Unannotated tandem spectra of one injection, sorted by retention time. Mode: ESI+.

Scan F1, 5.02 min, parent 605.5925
strong (>30%): 337.106
medium (5-30%): 70.069 110.072 120.084 136.078 155.083 156.076 219.152 247.142 270.112 272.123 273.142 338.108 341.183 407.241 425.245 469.270 488.263 519.314 584.316
weak (<5%): 255.131 374.189

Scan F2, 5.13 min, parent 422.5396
strong (>30%): 131.001 149.011 153.001 167.019

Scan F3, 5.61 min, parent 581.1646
strong (>30%): 234.051 581.164
medium (5-30%): 235.056 337.105 369.094 370.102
weak (<5%): 253.065

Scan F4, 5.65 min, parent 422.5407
strong (>30%): 131.002 149.013 167.027 297.488 298.495

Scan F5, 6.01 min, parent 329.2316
strong (>30%): 149.061
medium (5-30%): 105.034 149.011 329.232
weak (<5%): 177.005

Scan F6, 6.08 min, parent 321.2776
strong (>30%): 209.152
medium (5-30%): 127.073 210.154 321.277
weak (<5%): 139.075 149.016

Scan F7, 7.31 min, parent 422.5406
strong (>30%): 146.982 149.012 221.055 321.144 420.189
medium (5-30%): 131.004 167.024 203.045 322.152

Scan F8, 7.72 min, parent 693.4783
strong (>30%): 693.475
weak (<5%): 337.106 365.136

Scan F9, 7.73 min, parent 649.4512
strong (>30%): 337.105 649.451
medium (5-30%): 338.108
weak (<5%): 134.090 339.106

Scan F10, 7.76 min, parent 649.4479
strong (>30%): 337.105
medium (5-30%): 338.110 649.451
weak (<5%): 337.015

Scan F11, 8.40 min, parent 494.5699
strong (>30%): 494.567
weak (<5%): 203.050 363.172

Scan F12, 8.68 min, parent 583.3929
strong (>30%): 583.395
medium (5-30%): 447.300 558.017
weak (<5%): 117.091

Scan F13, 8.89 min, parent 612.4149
strong (>30%): 612.412 612.915

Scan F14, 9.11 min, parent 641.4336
strong (>30%): 641.434
weak (<5%): 447.294

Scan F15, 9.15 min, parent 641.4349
strong (>30%): 641.434
medium (5-30%): 337.100

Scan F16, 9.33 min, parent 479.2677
strong (>30%): 479.270

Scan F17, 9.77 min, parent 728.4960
strong (>30%): 337.107 728.499
medium (5-30%): 338.107 413.264
weak (<5%): 339.110

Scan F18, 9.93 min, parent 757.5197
strong (>30%): 757.516
medium (5-30%): 184.075 755.453
weak (<5%): 186.124 337.108 389.252 505.328 679.468

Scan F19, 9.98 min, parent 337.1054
strong (>30%): 337.106
medium (5-30%): 88.074

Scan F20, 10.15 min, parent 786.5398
strong (>30%): 786.540
medium (5-30%): 184.074 365.134
weak (<5%): 203.055 365.107 389.253 621.412

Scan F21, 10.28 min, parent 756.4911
strong (>30%): 756.490
medium (5-30%): 184.075 203.058 337.109 475.289 707.448 733.481
weak (<5%): 87.049 200.125 365.113 649.404

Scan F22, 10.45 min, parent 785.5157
strong (>30%): 785.513
medium (5-30%): 87.044 184.072 203.055 337.112
weak (<5%): 190.903 200.120 365.106 475.277 762.526 763.010

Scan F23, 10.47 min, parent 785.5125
strong (>30%): 785.512
medium (5-30%): 184.077 203.052 284.817 337.106 762.518
weak (<5%): 190.906

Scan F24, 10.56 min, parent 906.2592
strong (>30%): 225.044 239.096 299.064 355.071 356.073 359.032 429.091 430.091
medium (5-30%): 149.046 167.055 221.088 240.097 241.095 281.050 300.063 341.020 357.070 360.028 415.035 418.996 431.084 503.107

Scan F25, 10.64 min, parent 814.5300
strong (>30%): 814.538
medium (5-30%): 203.054 284.816 337.103 417.249 591.366 649.423
weak (<5%): 157.123 190.900 475.286 533.333

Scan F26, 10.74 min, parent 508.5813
strong (>30%): 508.583
weak (<5%): 162.913 203.056 505.331

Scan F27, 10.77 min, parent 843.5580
strong (>30%): 843.556
medium (5-30%): 337.103
weak (<5%): 190.903 203.051 284.812 365.103 417.244 475.285 533.327 591.376 592.388 649.418 707.453 841.075

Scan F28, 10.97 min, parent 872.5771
strong (>30%): 872.575
medium (5-30%): 190.903 203.053 365.108 649.404
weak (<5%): 229.144 258.158 337.103 417.246 475.286 591.367 707.457 765.487 870.099

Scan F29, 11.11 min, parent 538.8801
strong (>30%): 203.053 536.612
medium (5-30%): 204.059 282.281 299.309 318.801 336.803 381.804 426.795 471.802 492.548
weak (<5%): 135.004 203.018 283.281 453.783 489.815 490.811 537.256

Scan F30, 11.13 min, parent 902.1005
strong (>30%): 902.099
medium (5-30%): 337.108 591.374
weak (<5%): 87.046 200.123 203.055 365.107 417.250 475.293 533.328 649.420 707.453 708.457 765.495 766.514 824.554 879.103 881.569 899.122 899.625

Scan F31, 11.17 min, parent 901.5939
strong (>30%): 901.595
medium (5-30%): 200.121 365.107 417.248 591.370 649.407
weak (<5%): 157.126 337.108 533.330 765.511 899.110

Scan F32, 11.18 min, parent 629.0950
strong (>30%): 629.093
medium (5-30%): 157.105 186.129 203.055 337.109 365.115 447.286

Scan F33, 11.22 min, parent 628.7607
strong (>30%): 628.759
medium (5-30%): 365.104 409.266 625.391
weak (<5%): 337.103 474.319

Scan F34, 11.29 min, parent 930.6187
strong (>30%): 930.619
medium (5-30%): 533.333 591.369 765.495 928.137 928.642
weak (<5%): 87.046 177.119 200.122 229.142 233.172 287.187 337.107 417.251 475.297 649.419 766.497 823.525 881.573

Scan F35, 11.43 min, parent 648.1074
strong (>30%): 337.106 648.108
medium (5-30%): 338.110
weak (<5%): 135.004 365.108 632.086 632.768 645.506

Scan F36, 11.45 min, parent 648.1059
strong (>30%): 337.105 648.104
medium (5-30%): 338.107
weak (<5%): 135.000 203.057 207.029 389.254 414.261 438.293 447.292 467.310 505.335 621.427 632.098 633.081

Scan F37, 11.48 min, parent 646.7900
strong (>30%): 337.104
medium (5-30%): 190.900 203.048 338.107 365.129 409.281 417.243 632.086 632.425

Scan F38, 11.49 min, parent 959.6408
strong (>30%): 959.637
medium (5-30%): 99.082 417.243 533.340 649.414 707.453 957.674
weak (<5%): 157.124 200.120 229.145 337.102 447.288 475.291 534.339 591.371 765.475 823.547 882.593 957.158 957.618

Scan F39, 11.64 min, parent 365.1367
strong (>30%): 365.137
medium (5-30%): 203.050 243.102

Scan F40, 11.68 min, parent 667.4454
strong (>30%): 667.446
medium (5-30%): 135.005 337.102 389.257 409.260 423.266 475.284 510.322 533.331 651.434
weak (<5%): 311.298 591.375 651.770

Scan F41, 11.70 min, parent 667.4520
strong (>30%): 667.447
medium (5-30%): 337.108
weak (<5%): 135.007 311.294 365.103 417.250 423.262 445.270 452.285 467.304 475.292 481.809 510.838 533.327 534.342 554.370 651.437 652.099

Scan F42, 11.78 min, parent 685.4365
strong (>30%): 685.436
weak (<5%): 665.459

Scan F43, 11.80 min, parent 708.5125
strong (>30%): 495.266 551.331 552.333 607.392 608.394 663.455 664.459
medium (5-30%): 439.203 496.272 553.337 609.400 665.464
weak (<5%): 203.048 337.104 365.135 440.210 497.276 666.456 687.484 705.804 706.128 708.504

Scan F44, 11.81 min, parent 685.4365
strong (>30%): 685.436

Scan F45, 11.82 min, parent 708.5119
strong (>30%): 495.267 551.330 552.333 607.392 608.396 663.454 664.458
medium (5-30%): 439.205 496.269 609.395 665.461
weak (<5%): 190.902 203.053 365.139 440.209 497.273 553.331 608.299 610.402 687.477 705.460 708.514

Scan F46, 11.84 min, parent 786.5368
strong (>30%): 124.088
medium (5-30%): 123.092 125.084 127.087 495.266 551.333 552.329 607.395 608.386 663.456 664.460
weak (<5%): 122.100 126.075 126.093 129.103 496.273 553.335 609.395 665.457

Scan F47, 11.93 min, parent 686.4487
strong (>30%): 686.451
medium (5-30%): 510.325
weak (<5%): 135.005 337.106 423.264 475.288 533.329 568.871 592.378 649.423 670.805 671.131 671.448 683.435

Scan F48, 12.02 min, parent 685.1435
strong (>30%): 135.004 324.903 337.101 409.266 526.373 563.376 683.435

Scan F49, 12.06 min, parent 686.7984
strong (>30%): 686.800
medium (5-30%): 135.003 337.109 380.246 409.267 467.307
weak (<5%): 132.987 351.227 447.297 679.465

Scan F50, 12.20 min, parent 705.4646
strong (>30%): 365.135 705.466
medium (5-30%): 135.003 190.902 203.051 337.107 475.292 481.308 533.334 690.464

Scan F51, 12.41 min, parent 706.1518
strong (>30%): 365.134 706.150
medium (5-30%): 132.988 135.007 158.967 337.102 366.134

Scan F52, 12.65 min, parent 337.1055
strong (>30%): 337.105
medium (5-30%): 135.004 203.053
weak (<5%): 335.182

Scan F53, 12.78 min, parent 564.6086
strong (>30%): 564.613
medium (5-30%): 132.986 135.003 158.965 226.948 256.261 282.319 284.293 285.299 561.328 561.416 561.527 562.325

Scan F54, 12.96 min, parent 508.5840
strong (>30%): 508.584
weak (<5%): 135.003 203.056 207.025 270.318 492.546

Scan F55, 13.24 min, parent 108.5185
strong (>30%): 57.938 87.005 88.008 90.951 92.950 97.012 99.949 101.950 106.016

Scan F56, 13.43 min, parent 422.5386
strong (>30%): 131.001 149.014
medium (5-30%): 132.008 167.022 334.905 351.960

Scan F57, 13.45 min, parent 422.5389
strong (>30%): 131.002 149.013 167.023
medium (5-30%): 247.908 291.938

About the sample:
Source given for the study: food metagenome
MS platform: maXis
Method: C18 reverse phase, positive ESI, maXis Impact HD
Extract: ethanol-water
Material: beverage
Dataset: GFOP - Food - Plate1-26;28
